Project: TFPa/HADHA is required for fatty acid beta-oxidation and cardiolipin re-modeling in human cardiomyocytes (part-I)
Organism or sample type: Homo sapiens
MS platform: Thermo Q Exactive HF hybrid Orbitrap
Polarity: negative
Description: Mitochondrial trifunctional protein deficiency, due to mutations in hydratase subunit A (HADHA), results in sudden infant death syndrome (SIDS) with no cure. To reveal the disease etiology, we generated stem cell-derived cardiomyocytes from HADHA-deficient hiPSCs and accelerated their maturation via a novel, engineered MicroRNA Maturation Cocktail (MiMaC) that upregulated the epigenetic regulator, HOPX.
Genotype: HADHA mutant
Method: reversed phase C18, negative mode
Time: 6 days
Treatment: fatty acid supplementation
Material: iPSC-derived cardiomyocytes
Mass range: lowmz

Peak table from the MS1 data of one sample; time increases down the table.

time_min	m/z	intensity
4.64	593.1228	9.1e5
4.64	212.0590	4.3e5
4.64	211.2280	1.7e5
4.64	746.5249	1.3e5
4.64	911.5670	2.9e5
4.64	653.1436	1.3e5
4.66	134.8933	3.4e5
4.66	159.0665	1.9e5
4.66	156.0557	1.5e5
4.67	122.0348	2.5e5
4.67	969.5697	1.3e5
4.68	823.5696	1.5e5
4.68	864.5769	6.0e5
4.68	114.9350	1.8e5
4.68	494.3608	1.3e5
4.69	212.1342	5.1e5
4.69	136.8905	3.7e5
4.69	850.5610	2.8e5
4.69	619.4619	1.3e5
4.69	135.8937	1.2e5
4.70	508.3756	2.9e5
4.70	142.0192	2.7e5
4.70	359.1535	2.6e5
4.70	672.4159	2.6e5
4.70	852.5806	2.2e5
4.70	294.1794	1.9e5
4.70	473.2825	1.7e5
4.70	256.0830	1.5e5
4.70	108.0191	1.3e5
4.71	873.5787	8.2e5
4.71	761.5168	5.6e5
4.71	746.5303	3.8e5
4.71	220.0197	3.7e5
4.71	485.2732	3.7e5
4.71	899.5629	3.7e5
4.71	269.0883	3.5e5
4.71	486.2756	2.3e5
4.71	481.3306	2.0e5
4.71	352.2131	1.9e5
4.71	869.5565	1.5e5
